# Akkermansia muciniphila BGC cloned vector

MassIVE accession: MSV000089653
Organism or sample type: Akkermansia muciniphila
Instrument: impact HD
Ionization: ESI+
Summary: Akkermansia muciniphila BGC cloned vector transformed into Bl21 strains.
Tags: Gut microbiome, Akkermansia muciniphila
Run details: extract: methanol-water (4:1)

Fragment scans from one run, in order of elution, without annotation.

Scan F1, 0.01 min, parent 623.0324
m/z  abundance
623.032  100
558.017  28
541.008  9
540.005  81
478.989  4
477.989  29
475.994  17
457.985  6
455.987  14
415.973  12
413.977  12
395.967  3
393.971  18
353.955  3
351.960  7
331.954  10
291.939  4
289.945  6

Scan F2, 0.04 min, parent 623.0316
m/z  abundance
623.032  100
558.017  27
541.008  11
540.006  87
478.988  4
477.989  33
475.993  18
457.982  5
455.988  16
415.971  12
413.977  12
393.971  20
353.958  4
351.959  8
333.949  4
331.953  8
311.946  4
289.943  6

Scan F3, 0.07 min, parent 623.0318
m/z  abundance
623.032  100
558.016  31
541.009  10
540.006  91
478.987  5
477.990  32
475.993  20
457.983  6
455.987  15
415.972  12
413.977  14
395.965  4
393.970  17
353.956  4
351.960  7
333.950  4
331.952  9
290.928  4
289.944  6
269.938  4

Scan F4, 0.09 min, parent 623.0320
m/z  abundance
623.032  100
559.020  4
558.018  28
541.010  10
540.006  90
477.989  33
475.993  20
457.984  6
455.987  16
415.972  11
413.977  11
395.967  4
393.971  19
373.965  4
353.957  4
351.959  6
331.953  9
289.944  5
287.949  4
269.938  4

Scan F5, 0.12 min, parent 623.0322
m/z  abundance
623.032  100
559.023  3
558.017  28
541.010  10
540.006  92
478.990  4
477.990  34
475.994  17
457.984  5
455.987  17
415.972  13
413.978  13
395.967  4
393.970  20
373.963  4
353.956  4
351.960  7
331.954  9
329.960  3
289.943  6
287.949  4

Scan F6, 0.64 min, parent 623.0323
m/z  abundance
623.032  100
559.022  5
558.018  32
541.008  11
540.005  93
477.989  34
475.993  20
457.984  5
455.988  18
415.972  14
413.977  13
395.966  4
393.971  21
373.966  4
353.956  5
351.960  9
333.950  4
331.955  11
329.958  4
289.945  5
287.948  4
269.939  4

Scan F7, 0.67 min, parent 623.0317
m/z  abundance
623.032  100
559.018  5
558.017  31
541.009  11
540.006  94
478.989  4
477.989  33
475.993  19
457.985  5
455.988  15
415.972  14
413.978  13
395.968  4
393.970  18
353.956  5
351.962  8
331.954  10
291.938  4
290.928  4
289.944  5
287.948  5

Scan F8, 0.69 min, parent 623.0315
m/z  abundance
623.031  100
558.016  27
541.007  10
540.006  85
477.988  33
475.992  17
457.984  5
455.987  18
415.973  13
413.977  12
393.970  20
353.954  4
351.960  6
331.953  8
329.958  3
291.940  4
289.942  5
287.948  4

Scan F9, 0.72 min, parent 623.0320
m/z  abundance
623.032  100
559.018  4
558.017  29
541.008  11
540.006  91
478.986  5
477.989  35
475.994  21
457.983  5
455.988  15
415.972  10
413.977  15
395.968  4
393.972  19
373.965  4
353.956  5
351.961  7
333.949  4
331.955  8
291.938  5
289.943  5

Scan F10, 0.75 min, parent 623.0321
m/z  abundance
623.032  100
559.019  4
558.016  28
541.009  11
540.006  87
477.989  33
475.994  18
457.983  5
455.987  17
415.972  12
413.976  12
393.971  19
353.957  4
351.962  9
333.951  4
331.954  9
290.929  5
289.944  7

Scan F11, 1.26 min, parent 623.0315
m/z  abundance
623.033  100
559.019  4
558.016  33
541.010  10
540.006  90
478.990  4
477.990  32
475.994  16
457.983  6
455.986  16
415.973  12
413.977  12
393.971  20
353.955  5
351.962  8
331.954  9
290.928  4
289.942  6

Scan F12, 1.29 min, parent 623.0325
m/z  abundance
623.031  100
558.016  29
541.009  12
540.006  91
477.990  33
475.994  20
457.983  4
455.987  15
415.972  13
413.977  11
393.970  18
353.955  4
351.960  7
333.949  4
331.955  10
289.942  6

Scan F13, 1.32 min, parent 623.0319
m/z  abundance
623.032  100
559.021  4
558.016  30
541.009  10
540.006  90
478.986  4
477.990  32
475.994  19
457.983  6
455.986  18
415.972  13
413.977  11
395.967  4
393.971  20
373.963  5
351.961  7
331.954  9
289.942  5
287.948  4

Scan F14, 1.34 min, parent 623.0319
m/z  abundance
623.032  100
558.017  29
541.008  10
540.006  87
477.989  36
475.994  21
457.984  5
455.988  20
415.973  13
413.976  13
393.971  19
353.956  5
351.961  6
333.948  4
331.953  11
329.960  4
289.942  5

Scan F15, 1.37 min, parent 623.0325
m/z  abundance
623.032  100
559.019  3
558.017  29
541.010  8
540.006  84
478.989  3
477.989  30
475.994  18
457.981  5
455.987  17
415.972  10
413.976  11
395.966  4
393.971  17
353.959  4
351.959  7
331.954  9
289.943  5
287.949  3

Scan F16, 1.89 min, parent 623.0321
m/z  abundance
623.031  100
558.017  27
541.008  10
540.006  87
477.990  31
475.994  19
457.984  5
455.988  17
415.973  10
413.978  12
393.972  21
351.962  8
331.954  10
309.953  4
291.938  5
290.928  4
289.945  5

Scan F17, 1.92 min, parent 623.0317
m/z  abundance
623.031  100
558.017  29
541.008  10
540.006  88
477.990  29
475.994  19
457.984  5
455.987  17
415.973  11
413.978  13
395.966  4
393.970  19
373.966  4
353.954  4
351.958  7
333.948  4
331.955  9
291.937  4
290.927  4
289.943  6
287.948  4

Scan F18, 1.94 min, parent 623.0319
m/z  abundance
623.032  100
559.021  4
558.016  30
541.008  9
540.006  86
478.989  4
477.988  31
475.994  20
457.984  6
455.987  20
415.972  12
413.977  12
395.968  4
393.971  19
373.964  5
353.955  4
351.961  7
331.954  11
291.938  4
290.927  4
289.944  7
269.936  4

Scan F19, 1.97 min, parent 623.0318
m/z  abundance
623.032  100
559.024  5
558.017  32
541.009  12
540.006  96
478.987  4
477.989  33
475.993  20
457.984  5
455.988  16
415.972  14
413.978  14
393.971  19
373.964  4
351.959  6
331.954  11
329.957  4
289.942  6
287.948  4
269.936  4

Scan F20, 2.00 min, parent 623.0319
m/z  abundance
623.032  100
559.021  4
558.016  26
541.008  10
540.005  90
478.987  4
477.989  31
475.994  18
457.982  5
455.987  17
415.972  15
413.977  13
395.965  3
393.971  19
353.957  4
351.962  9
333.951  5
331.953  10
289.944  4

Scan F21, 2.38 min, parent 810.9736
m/z  abundance
609.234  11
608.227  32
423.163  6
422.154  4
421.146  28
405.148  18
387.144  5
236.075  10
219.069  5
218.067  27
204.087  19
200.058  6
189.096  12
188.092  100
186.077  5
171.085  7
170.082  56
168.065  15
146.081  9
138.055  37
128.072  16
126.055  13

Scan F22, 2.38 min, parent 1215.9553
m/z  abundance
1028.368  7
812.316  6
811.303  9
795.318  8
609.234  31
608.232  100
423.164  19
422.149  7
421.144  38
406.156  7
405.153  22
391.172  9
236.074  4
218.066  19
204.089  15
189.097  13
188.091  94
186.076  5
170.081  26
168.066  10
138.055  15
128.070  10

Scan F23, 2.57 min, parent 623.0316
m/z  abundance
623.032  100
558.017  29
541.008  9
540.006  85
478.983  5
477.990  30
475.995  17
457.984  4
455.987  15
415.972  13
413.976  10
393.969  18
351.960  6
331.955  7
289.944  6
269.937  4
125.992  4

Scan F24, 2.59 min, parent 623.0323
m/z  abundance
623.032  100
558.017  27
541.008  9
540.006  89
477.989  30
475.993  20
457.986  5
455.987  18
415.973  11
413.977  12
393.972  18
353.956  6
351.961  7
331.954  9
289.944  6

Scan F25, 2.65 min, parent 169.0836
m/z  abundance
123.080  100
115.055  98

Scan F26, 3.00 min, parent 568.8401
m/z  abundance
468.246  21
369.210  6
356.219  5
340.201  11
339.202  11
329.194  6
329.157  9
321.130  6
313.165  14
309.129  8
231.116  15
230.114  100
228.170  6
227.121  6
226.118  15
213.086  13
181.085  6
169.131  6
133.062  14
129.102  10
70.065  8

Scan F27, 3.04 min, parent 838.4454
m/z  abundance
838.440  83
821.427  6
741.402  10
610.348  14
609.339  24
596.329  6
595.331  37
594.327  100
581.346  6
497.271  14
462.268  10
440.256  7
366.219  11
365.218  39
338.226  17
337.223  57
252.133  6
245.132  16
230.114  34
211.142  6
183.152  11
155.084  15

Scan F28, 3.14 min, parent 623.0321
m/z  abundance
623.032  100
558.016  30
541.007  11
540.006  93
478.990  5
477.990  36
475.993  22
455.986  16
415.972  11
413.977  14
395.963  4
393.971  21
383.233  5
351.960  8
333.948  4
331.954  10
329.958  4
289.945  5
287.948  4

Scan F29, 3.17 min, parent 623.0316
m/z  abundance
623.033  100
558.016  30
541.009  11
540.006  88
478.992  5
477.989  28
475.993  18
457.984  5
455.989  15
415.972  10
413.978  11
393.971  19
353.955  4
351.959  7
331.954  8
291.941  4
289.943  5
287.949  4

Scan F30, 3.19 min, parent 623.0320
m/z  abundance
623.033  100
559.020  4
558.016  32
541.009  11
540.006  92
478.989  5
477.990  32
475.995  21
457.984  5
455.987  17
415.973  16
413.979  12
395.965  4
393.970  20
373.964  5
351.961  9
331.952  10
329.955  4
291.938  5
289.944  6
269.938  4
